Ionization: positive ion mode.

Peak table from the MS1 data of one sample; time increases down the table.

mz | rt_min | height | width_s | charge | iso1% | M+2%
339.344 | 16.46 | 1.8e1 | 6 | - | - | -
633.615 | 16.46 | 4.2e1 | 7 | - | - | -
357.276 | 16.46 | 3.6e1 | 6 | - | - | -
637.650 | 16.46 | 3.4e1 | 7 | - | - | -
525.527 | 16.46 | 2.7e1 | 4 | - | - | -
527.550 | 16.46 | 2.0e1 | 4 | - | - | -
524.516 | 16.47 | 4.9e1 | 14 | - | - | -
406.339 | 16.47 | 4.7e1 | 4 | - | - | -
553.562 | 16.47 | 3.2e1 | 5 | - | - | -
140.996 | 16.47 | 2.5e1 | 4 | - | - | -
453.783 | 16.47 | 1.7e1 | 5 | - | - | -
551.530 | 16.48 | 4.4e1 | 12 | - | - | -
694.704 | 16.48 | 3.3e1 | 5 | - | - | -
547.494 | 16.48 | 3.0e1 | 12 | - | - | -
542.572 | 16.48 | 2.0e1 | 3 | - | - | -
705.714 | 16.48 | 2.0e1 | 4 | - | - | -
575.417 | 16.48 | 1.5e1 | 5 | - | - | -
479.429 | 16.48 | 1.4e1 | 6 | - | - | -
672.640 | 16.49 | 4.8e1 | 6 | - | - | -
574.534 | 16.49 | 4.5e1 | 15 | - | - | -
401.290 | 16.49 | 3.9e1 | 9 | - | - | -
546.494 | 16.49 | 3.3e1 | 7 | - | - | -
520.491 | 16.49 | 2.7e1 | 5 | - | - | -
698.654 | 16.49 | 2.4e1 | 10 | - | - | -
595.589 | 16.50 | 4.9e1 | 4 | - | - | -
605.587 | 16.50 | 4.7e1 | 4 | - | - | -
569.588 | 16.50 | 3.2e1 | 7 | - | - | -
473.360 | 16.50 | 2.4e1 | 6 | - | - | -
746.565 | 16.50 | 1.5e1 | 5 | - | - | -
484.385 | 16.50 | 1.5e1 | 4 | - | - | -
478.434 | 16.50 | 1.1e1 | 4 | - | - | -
468.463 | 16.50 | 1.0e1 | 3 | - | - | -
560.511 | 16.51 | 3.1e1 | 6 | - | - | -
657.598 | 16.51 | 3.0e1 | 4 | - | - | -
217.109 | 16.51 | 2.8e1 | 7 | - | - | -
599.534 | 16.51 | 2.8e1 | 7 | - | - | -
556.587 | 16.51 | 2.7e1 | 2 | - | - | -
702.554 | 16.51 | 1.9e1 | 6 | - | - | -
102.092 | 16.51 | 1.8e1 | 2 | - | - | -
477.407 | 16.51 | 1.0e1 | 5 | - | - | -
538.530 | 16.52 | 5.3e1 | 7 | - | - | -
567.570 | 16.52 | 4.3e1 | 7 | - | - | -
684.639 | 16.52 | 3.0e1 | 5 | - | - | -
506.491 | 16.52 | 1.7e1 | 4 | - | - | -
555.459 | 16.52 | 1.5e1 | 7 | - | - | -
111.520 | 16.52 | 1.3e1 | 5 | - | - | -
596.612 | 16.52 | 6.1e1 | 5 | - | - | -
593.582 | 16.52 | 6.1e1 | 32 | - | - | -
588.558 | 16.52 | 4.4e1 | 6 | - | - | -
508.500 | 16.52 | 3.8e1 | 3 | - | - | -
666.679 | 16.52 | 3.6e1 | 4 | - | - | -
496.485 | 16.52 | 3.1e1 | 7 | - | - | -
612.188 | 16.52 | 3.0e1 | 4 | - | - | -
584.605 | 16.52 | 2.6e1 | 6 | - | - | -
533.466 | 16.52 | 2.5e1 | 4 | - | - | -
507.465 | 16.52 | 2.0e1 | 5 | - | - | -
497.485 | 16.52 | 1.9e1 | 7 | - | - | -
530.477 | 16.52 | 1.8e1 | 7 | - | - | -
501.392 | 16.52 | 1.7e1 | 4 | - | - | -
384.345 | 16.52 | 1.5e1 | 5 | - | - | -
512.527 | 16.53 | 3.9e1 | 3 | - | - | -
555.565 | 16.53 | 2.3e1 | 3 | - | - | -
736.683 | 16.53 | 2.1e1 | 5 | - | - | -
742.719 | 16.53 | 1.8e1 | 4 | - | - | -
518.491 | 16.53 | 1.6e1 | 5 | - | - | -
105.956 | 16.53 | 1.3e1 | 3 | - | - | -
516.452 | 16.53 | 1.0e1 | 5 | - | - | -
633.622 | 16.54 | 4.7e1 | 8 | - | - | -
652.667 | 16.54 | 4.6e1 | 8 | - | - | -
522.507 | 16.54 | 4.5e1 | 14 | - | - | -
656.590 | 16.54 | 4.4e1 | 6 | - | - | -
586.539 | 16.54 | 3.7e1 | 7 | - | - | -
655.598 | 16.54 | 2.2e1 | 8 | - | - | -
528.420 | 16.54 | 1.8e1 | 5 | - | - | -
550.537 | 16.55 | 5.9e1 | 3 | - | - | -
607.597 | 16.55 | 5.6e1 | 20 | - | - | -
616.587 | 16.55 | 5.0e1 | 15 | - | - | -
602.566 | 16.55 | 4.8e1 | 5 | - | - | -
103.959 | 16.55 | 3.2e1 | 39 | - | - | -
599.521 | 16.55 | 2.7e1 | 3 | - | - | -
732.716 | 16.55 | 2.0e1 | 6 | - | - | -
140.999 | 16.55 | 1.5e1 | 4 | - | - | -
477.407 | 16.55 | 1.0e1 | 5 | - | - | -
596.603 | 16.56 | 6.4e1 | 4 | - | - | -
621.602 | 16.56 | 5.2e1 | 7 | - | - | -
182.193 | 16.56 | 4.7e1 | 21 | - | - | -
664.677 | 16.56 | 4.4e1 | 3 | - | - | -
597.610 | 16.56 | 4.2e1 | 4 | - | - | -
537.520 | 16.56 | 3.3e1 | 3 | - | - | -
670.618 | 16.56 | 3.3e1 | 4 | - | - | -
763.543 | 16.56 | 2.2e1 | 4 | - | - | -
724.674 | 16.56 | 1.8e1 | 6 | - | - | -
136.025 | 16.56 | 1.7e1 | 13 | - | - | -
145.963 | 16.56 | 1.4e1 | 4 | - | - | -
112.090 | 16.56 | 1.3e1 | 5 | - | - | -
579.561 | 16.57 | 5.8e1 | 4 | - | - | -
338.349 | 16.57 | 5.4e1 | 5 | - | - | -
577.551 | 16.57 | 4.8e1 | 18 | - | - | -
637.644 | 16.57 | 4.3e1 | 4 | - | - | -
612.527 | 16.57 | 3.8e1 | 3 | - | - | -
603.565 | 16.57 | 3.8e1 | 4 | - | - | -
586.529 | 16.57 | 3.1e1 | 4 | - | - | -
124.092 | 16.57 | 1.5e1 | 8 | - | - | -
171.152 | 16.57 | 1.0e1 | 4 | - | - | -
568.582 | 16.57 | 6.3e1 | 5 | - | - | -
619.605 | 16.57 | 4.6e1 | 15 | - | - | -
510.503 | 16.57 | 3.5e1 | 5 | - | - | -
730.716 | 16.57 | 2.3e1 | 7 | - | - | -
480.452 | 16.57 | 1.9e1 | 3 | - | - | -
527.434 | 16.57 | 1.3e1 | 5 | - | - | -
338.343 | 16.58 | 5.9e1 | 11 | - | - | -
615.561 | 16.58 | 3.7e1 | 5 | - | - | -
642.596 | 16.58 | 3.6e1 | 9 | - | - | -
512.521 | 16.58 | 3.6e1 | 4 | - | - | -
313.238 | 16.58 | 3.4e1 | 16 | - | - | -
635.635 | 16.58 | 3.3e1 | 8 | - | - | -
385.297 | 16.58 | 3.0e1 | 5 | - | - | -
730.702 | 16.58 | 2.3e1 | 6 | - | - | -
625.194 | 16.58 | 1.8e1 | 4 | - | - | -
380.337 | 16.58 | 1.8e1 | 8 | - | - | -
105.958 | 16.58 | 1.6e1 | 4 | - | - | -
742.747 | 16.58 | 1.2e1 | 6 | - | - | -
624.637 | 16.59 | 5.6e1 | 4 | - | - | -
630.602 | 16.59 | 5.5e1 | 6 | - | - | -
139.993 | 16.59 | 2.3e1 | 3 | - | - | -
649.633 | 16.60 | 4.6e1 | 5 | - | - | -
406.337 | 16.60 | 4.1e1 | 5 | - | - | -
273.170 | 16.60 | 2.7e1 | 5 | - | - | -
589.551 | 16.61 | 3.8e1 | 9 | - | - | -
443.337 | 16.61 | 3.3e1 | 11 | - | - | -
663.466 | 16.61 | 2.4e1 | 3 | - | - | -
485.378 | 16.61 | 2.2e1 | 4 | - | - | -
834.619 | 16.61 | 1.0e1 | 4 | - | - | -
702.685 | 16.62 | 3.1e1 | 5 | - | - | -
546.500 | 16.62 | 3.0e1 | 5 | - | - | -
587.528 | 16.62 | 3.0e1 | 11 | - | - | -
508.498 | 16.62 | 3.0e1 | 5 | - | - | -
719.705 | 16.62 | 2.7e1 | 5 | - | - | -
673.631 | 16.62 | 2.7e1 | 4 | - | - | -
597.524 | 16.62 | 2.5e1 | 6 | - | - | -
720.742 | 16.62 | 2.2e1 | 7 | - | - | -
407.339 | 16.62 | 2.1e1 | 7 | - | - | -
499.502 | 16.62 | 1.3e1 | 5 | - | - | -
550.530 | 16.63 | 5.5e1 | 5 | - | - | -
584.622 | 16.63 | 2.2e1 | 12 | - | - | -
647.630 | 16.63 | 4.2e1 | 9 | - | - | -
565.547 | 16.63 | 3.9e1 | 5 | - | - | -
601.543 | 16.63 | 3.5e1 | 5 | - | - | -
690.707 | 16.63 | 3.5e1 | 4 | - | - | -
569.482 | 16.63 | 1.8e1 | 7 | - | - | -
473.353 | 16.63 | 1.6e1 | 4 | - | - | -
721.725 | 16.63 | 1.5e1 | 5 | - | - | -
632.610 | 16.64 | 5.8e1 | 8 | - | - | -
605.590 | 16.64 | 4.6e1 | 7 | - | - | -
677.687 | 16.64 | 2.6e1 | 8 | - | - | -
628.582 | 16.65 | 4.4e1 | 12 | - | - | -
406.329 | 16.65 | 3.1e1 | 5 | - | - | -
441.356 | 16.65 | 2.7e1 | 5 | - | - | -
545.473 | 16.65 | 2.6e1 | 5 | - | - | -
611.640 | 16.65 | 2.5e1 | 4 | - | - | -
519.462 | 16.65 | 1.6e1 | 3 | - | - | -
693.716 | 16.65 | 1.2e1 | 3 | - | - | -
357.268 | 16.66 | 4.4e1 | 5 | - | - | -
614.563 | 16.66 | 3.5e1 | 6 | - | - | -
399.319 | 16.66 | 2.9e1 | 11 | - | - | -
102.092 | 16.66 | 2.6e1 | 9 | - | - | -
584.488 | 16.66 | 2.0e1 | 5 | - | - | -
423.346 | 16.66 | 1.0e1 | 2 | - | - | -
595.595 | 16.67 | 5.0e1 | 7 | - | - | -
575.419 | 16.67 | 2.1e1 | 5 | - | - | -
653.706 | 16.67 | 1.8e1 | 4 | - | - | -
488.374 | 16.67 | 1.6e1 | 7 | - | - | -
543.447 | 16.67 | 1.3e1 | 2 | - | - | -
484.376 | 16.68 | 1.5e1 | 7 | - | - | -
715.201 | 16.68 | 1.0e1 | 4 | - | - | -
618.597 | 16.68 | 6.2e1 | 6 | - | - | -
167.035 | 16.68 | 5.6e1 | 4 | - | - | -
619.596 | 16.68 | 4.6e1 | 4 | - | - | -
706.699 | 16.68 | 3.6e1 | 7 | - | - | -
523.498 | 16.68 | 2.9e1 | 8 | - | - | -
452.415 | 16.68 | 1.9e1 | 7 | - | - | -
459.348 | 16.68 | 1.6e1 | 5 | - | - | -
751.566 | 16.68 | 1.3e1 | 5 | - | - | -
783.582 | 16.69 | 5.9e1 | 3 | - | - | -
550.540 | 16.69 | 5.3e1 | 8 | - | - | -
635.630 | 16.69 | 4.4e1 | 7 | - | - | -
526.536 | 16.69 | 4.1e1 | 5 | - | - | -
567.572 | 16.69 | 4.1e1 | 7 | - | - | -
561.524 | 16.69 | 3.0e1 | 6 | - | - | -
669.612 | 16.69 | 2.6e1 | 5 | - | - | -
558.500 | 16.69 | 2.3e1 | 6 | - | - | -
380.342 | 16.69 | 2.0e1 | 9 | - | - | -
407.330 | 16.69 | 1.8e1 | 3 | - | - | -
401.294 | 16.70 | 4.0e1 | 14 | - | - | -
599.537 | 16.70 | 2.5e1 | 4 | - | - | -
658.615 | 16.71 | 6.2e1 | 2 | - | - | -
560.517 | 16.71 | 3.3e1 | 6 | - | - | -
510.507 | 16.71 | 3.1e1 | 5 | - | - | -
521.492 | 16.71 | 2.5e1 | 6 | - | - | -
384.347 | 16.71 | 1.0e1 | 6 | - | - | -
605.578 | 16.72 | 4.9e1 | 7 | - | - | -
637.645 | 16.72 | 3.3e1 | 4 | - | - | -
722.756 | 16.72 | 1.6e1 | 5 | - | - | -
139.991 | 16.72 | 1.3e1 | 3 | - | - | -
588.552 | 16.73 | 4.6e1 | 6 | - | - | -
672.641 | 16.73 | 4.1e1 | 8 | - | - | -
525.526 | 16.73 | 3.2e1 | 8 | - | - | -
129.990 | 16.73 | 1.7e1 | 10 | - | - | -
339.348 | 16.73 | 1.5e1 | 8 | - | - | -
609.614 | 16.74 | 4.7e1 | 9 | - | - | -
661.647 | 16.74 | 3.3e1 | 6 | - | - | -
385.306 | 16.74 | 3.0e1 | 5 | - | - | -
613.550 | 16.74 | 2.9e1 | 5 | - | - | -
170.101 | 16.74 | 1.4e1 | 11 | - | - | -
566.575 | 16.74 | 6.5e1 | 3 | - | - | -
636.634 | 16.74 | 6.3e1 | 4 | - | - | -
619.593 | 16.74 | 4.3e1 | 5 | - | - | -
660.647 | 16.74 | 4.3e1 | 4 | - | - | -
539.538 | 16.74 | 3.9e1 | 13 | - | - | -
549.515 | 16.74 | 3.2e1 | 4 | - | - | -
657.612 | 16.74 | 2.7e1 | 4 | - | - | -
679.714 | 16.74 | 1.9e1 | 6 | - | - | -
490.437 | 16.74 | 1.6e1 | 6 | - | - | -
479.426 | 16.74 | 1.2e1 | 4 | - | - | -
582.596 | 16.75 | 6.4e1 | 10 | - | - | -
590.564 | 16.75 | 6.3e1 | 4 | - | - | -
626.622 | 16.75 | 5.5e1 | 3 | - | - | -
644.616 | 16.75 | 4.2e1 | 4 | - | - | -
574.533 | 16.75 | 4.2e1 | 7 | - | - | -
415.290 | 16.75 | 2.8e1 | 5 | - | - | -
627.547 | 16.75 | 2.5e1 | 8 | - | - | -
663.669 | 16.75 | 2.5e1 | 5 | - | - | -
733.729 | 16.75 | 1.6e1 | 4 | - | - | -
617.583 | 16.76 | 3.9e1 | 10 | - | - | -
629.572 | 16.76 | 3.4e1 | 4 | - | - | -
666.708 | 16.76 | 2.8e1 | 5 | - | - | -
511.491 | 16.76 | 2.6e1 | 6 | - | - | -
341.269 | 16.76 | 2.1e1 | 7 | - | - | -
482.469 | 16.76 | 1.9e1 | 7 | - | - | -
486.509 | 16.76 | 1.1e1 | 5 | - | - | -
616.579 | 16.77 | 5.5e1 | 11 | - | - | -
603.566 | 16.77 | 5.0e1 | 12 | - | - | -
712.678 | 16.77 | 3.0e1 | 5 | - | - | -
547.498 | 16.77 | 2.9e1 | 7 | - | - | -
523.498 | 16.77 | 2.8e1 | 5 | - | - | -
533.483 | 16.77 | 2.5e1 | 4 | - | - | -
678.695 | 16.78 | 4.8e1 | 4 | - | - | -
670.622 | 16.78 | 3.3e1 | 10 | - | - | -
556.580 | 16.78 | 3.1e1 | 8 | - | - | -
599.533 | 16.78 | 2.7e1 | 4 | - | - | -
399.320 | 16.78 | 2.6e1 | 6 | - | - | -
666.601 | 16.78 | 2.2e1 | 3 | - | - | -
550.535 | 16.79 | 5.7e1 | 4 | - | - | -
631.585 | 16.79 | 4.8e1 | 4 | - | - | -
392.294 | 16.79 | 4.5e1 | 8 | - | - | -
548.511 | 16.79 | 4.3e1 | 6 | - | - | -
706.710 | 16.79 | 3.9e1 | 6 | - | - | -
495.475 | 16.79 | 2.2e1 | 7 | - | - | -
545.478 | 16.79 | 2.0e1 | 4 | - | - | -
558.487 | 16.79 | 3.2e1 | 4 | - | - | -
677.483 | 16.79 | 1.7e1 | 4 | - | - | -
124.090 | 16.79 | 1.0e1 | 5 | - | - | -
610.625 | 16.80 | 5.9e1 | 6 | - | - | -
560.514 | 16.80 | 3.9e1 | 12 | - | - | -
569.582 | 16.80 | 3.2e1 | 7 | - | - | -
555.565 | 16.80 | 2.2e1 | 4 | - | - | -
674.672 | 16.81 | 5.0e1 | 6 | - | - | -
357.266 | 16.81 | 4.5e1 | 16 | - | - | -
684.638 | 16.81 | 2.8e1 | 5 | - | - | -
533.490 | 16.81 | 2.4e1 | 5 | - | - | -
927.258 | 16.81 | 1.6e1 | 3 | - | - | -
664.668 | 16.82 | 5.4e1 | 2 | - | - | -
549.519 | 16.82 | 3.3e1 | 4 | - | - | -
712.663 | 16.82 | 2.4e1 | 5 | - | - | -
751.524 | 16.82 | 2.3e1 | 7 | - | - | -
765.534 | 16.82 | 2.1e1 | 6 | - | - | -
578.562 | 16.83 | 6.3e1 | 3 | - | - | -
648.644 | 16.83 | 5.8e1 | 6 | - | - | -
642.604 | 16.83 | 4.4e1 | 7 | - | - | -
522.506 | 16.83 | 4.3e1 | 9 | - | - | -
573.514 | 16.83 | 3.6e1 | 4 | - | - | -
763.543 | 16.83 | 3.1e1 | 6 | - | - | -
542.566 | 16.83 | 3.1e1 | 7 | - | - | -
511.510 | 16.83 | 1.7e1 | 5 | - | - | -
629.581 | 16.84 | 3.8e1 | 7 | - | - | -
694.694 | 16.84 | 2.9e1 | 4 | - | - | -
217.107 | 16.84 | 2.3e1 | 4 | - | - | -
732.731 | 16.84 | 2.0e1 | 5 | - | - | -
484.396 | 16.84 | 1.8e1 | 6 | - | - | -
713.689 | 16.84 | 1.4e1 | 7 | - | - | -
124.093 | 16.84 | 1.3e1 | 2 | - | - | -
628.568 | 16.85 | 4.2e1 | 3 | - | - | -
641.585 | 16.85 | 3.2e1 | 7 | - | - | -
464.430 | 16.85 | 1.3e1 | 6 | - | - | -
327.257 | 16.85 | 1.2e1 | 3 | - | - | -
144.986 | 16.85 | 5.4e1 | 3 | - | - | -
631.594 | 16.85 | 4.6e1 | 5 | - | - | -
637.651 | 16.85 | 3.8e1 | 4 | - | - | -
597.620 | 16.85 | 3.2e1 | 7 | - | - | -
665.689 | 16.85 | 3.1e1 | 8 | - | - | -
559.493 | 16.85 | 2.4e1 | 8 | - | - | -
331.208 | 16.85 | 1.6e1 | 3 | - | - | -
527.439 | 16.85 | 1.4e1 | 8 | - | - | -
630.603 | 16.86 | 6.2e1 | 5 | - | - | -
538.534 | 16.86 | 6.0e1 | 13 | - | - | -
607.604 | 16.86 | 5.9e1 | 6 | - | - | -
676.673 | 16.86 | 5.7e1 | 12 | - | - | -
633.617 | 16.86 | 4.9e1 | 4 | - | - | -
589.537 | 16.86 | 3.7e1 | 4 | - | - | -
512.528 | 16.86 | 3.7e1 | 4 | - | - | -
494.470 | 16.86 | 2.7e1 | 5 | - | - | -
689.670 | 16.86 | 2.7e1 | 6 | - | - | -
544.488 | 16.86 | 2.1e1 | 3 | - | - | -
170.095 | 16.86 | 1.4e1 | 4 | - | - | -
638.655 | 16.87 | 5.4e1 | 13 | - | - | -
605.586 | 16.87 | 5.3e1 | 5 | - | - | -
690.686 | 16.87 | 4.3e1 | 5 | 1 | 55 | -
401.302 | 16.87 | 4.1e1 | 5 | - | - | -
537.521 | 16.87 | 3.8e1 | 8 | - | - | -
480.463 | 16.87 | 2.1e1 | 10 | - | - | -
662.657 | 16.88 | 5.9e1 | 7 | 1 | 53 | 107
591.566 | 16.88 | 5.3e1 | 23 | - | - | -
692.698 | 16.88 | 4.5e1 | 6 | - | - | -
510.500 | 16.88 | 3.3e1 | 6 | - | - | -
496.500 | 16.88 | 2.2e1 | 4 | - | - | -
568.581 | 16.89 | 6.4e1 | 18 | - | - | -
635.627 | 16.89 | 4.3e1 | 6 | - | - | -
642.588 | 16.89 | 3.9e1 | 5 | - | - | -
385.300 | 16.89 | 3.3e1 | 6 | - | - | -
554.563 | 16.90 | 5.1e1 | 8 | - | - | -
577.542 | 16.90 | 4.5e1 | 19 | - | - | -
645.600 | 16.90 | 4.4e1 | 5 | - | - | -
313.241 | 16.90 | 3.3e1 | 6 | - | - | -
738.719 | 16.90 | 1.1e1 | 5 | - | - | -
607.592 | 16.90 | 5.6e1 | 5 | - | - | -
588.546 | 16.90 | 5.4e1 | 10 | - | - | -
575.532 | 16.90 | 3.7e1 | 5 | - | - | -
614.568 | 16.90 | 3.3e1 | 4 | - | - | -
144.983 | 16.91 | 5.6e1 | 4 | - | - | -
617.586 | 16.91 | 4.1e1 | 6 | - | - | -
651.658 | 16.91 | 3.9e1 | 5 | - | - | -
551.533 | 16.91 | 3.8e1 | 2 | - | - | -
714.677 | 16.91 | 3.7e1 | 4 | - | - | -
702.685 | 16.91 | 3.6e1 | 3 | - | - | -
520.491 | 16.91 | 2.9e1 | 5 | - | - | -
136.020 | 16.91 | 1.8e1 | 6 | - | - | -
422.375 | 16.91 | 1.5e1 | 4 | - | - | -
540.555 | 16.92 | 4.7e1 | 9 | - | - | -
534.492 | 16.92 | 3.7e1 | 3 | - | - | -
670.632 | 16.92 | 3.6e1 | 10 | - | - | -
587.532 | 16.92 | 2.7e1 | 7 | - | - | -
527.535 | 16.92 | 2.2e1 | 5 | - | - | -
605.436 | 16.92 | 1.7e1 | 6 | - | - | -
581.585 | 16.93 | 5.1e1 | 6 | - | - | -
615.560 | 16.93 | 3.9e1 | 13 | - | - | -
553.560 | 16.93 | 3.6e1 | 5 | - | - | -
505.438 | 16.93 | 1.8e1 | 4 | - | - | -
261.139 | 16.93 | 1.7e1 | 5 | - | - | -
591.556 | 16.94 | 4.4e1 | 7 | - | - | -
146.986 | 16.94 | 4.0e1 | 13 | - | - | -
549.514 | 16.94 | 3.9e1 | 5 | - | - | -
414.279 | 16.94 | 3.5e1 | 3 | - | - | -
401.293 | 16.94 | 3.5e1 | 5 | - | - | -
508.486 | 16.94 | 3.2e1 | 5 | - | - | -
698.642 | 16.94 | 3.1e1 | 5 | - | - | -
661.647 | 16.94 | 2.8e1 | 5 | - | - | -
495.469 | 16.94 | 1.5e1 | 5 | - | - | -
424.371 | 16.94 | 1.2e1 | 3 | - | - | -
568.589 | 16.95 | 6.4e1 | 5 | 1 | 49 | -
664.676 | 16.95 | 5.6e1 | 10 | - | - | -
609.618 | 16.95 | 4.6e1 | 6 | - | - | -
672.638 | 16.95 | 4.5e1 | 12 | - | - | -
567.569 | 16.95 | 4.4e1 | 4 | - | - | -
635.617 | 16.95 | 3.9e1 | 3 | - | - | -
393.307 | 16.95 | 3.5e1 | 6 | - | - | -
561.517 | 16.95 | 3.2e1 | 9 | - | - | -
716.716 | 16.95 | 2.9e1 | 4 | - | - | -
750.535 | 16.95 | 2.5e1 | 7 | - | - | -
327.252 | 16.95 | 1.6e1 | 5 | - | - | -
550.533 | 16.96 | 5.9e1 | 8 | - | - | -
652.668 | 16.96 | 4.6e1 | 3 | - | - | -
526.540 | 16.96 | 3.7e1 | 15 | - | - | -
484.482 | 16.96 | 1.6e1 | 5 | - | - | -
515.442 | 16.96 | 1.4e1 | 4 | - | - | -
182.188 | 16.96 | 4.7e1 | 4 | - | - | -
621.625 | 16.96 | 4.3e1 | 3 | - | - | -
649.650 | 16.96 | 4.1e1 | 3 | - | - | -
645.618 | 16.96 | 3.7e1 | 5 | - | - | -
572.488 | 16.96 | 3.1e1 | 4 | - | - | -
733.567 | 16.96 | 2.8e1 | 5 | - | - | -
655.593 | 16.96 | 2.7e1 | 4 | - | - | -
507.473 | 16.96 | 2.5e1 | 4 | - | - | -
103.958 | 16.96 | 2.1e1 | 11 | - | - | -
772.772 | 16.96 | 1.4e1 | 4 | - | - | -
688.675 | 16.97 | 4.5e1 | 6 | - | - | -
597.616 | 16.97 | 3.7e1 | 3 | - | - | -
538.546 | 16.97 | 3.7e1 | 3 | - | - | -
545.473 | 16.97 | 1.8e1 | 5 | - | - | -
102.092 | 16.97 | 1.7e1 | 7 | - | - | -
124.086 | 16.97 | 1.4e1 | 6 | - | - | -
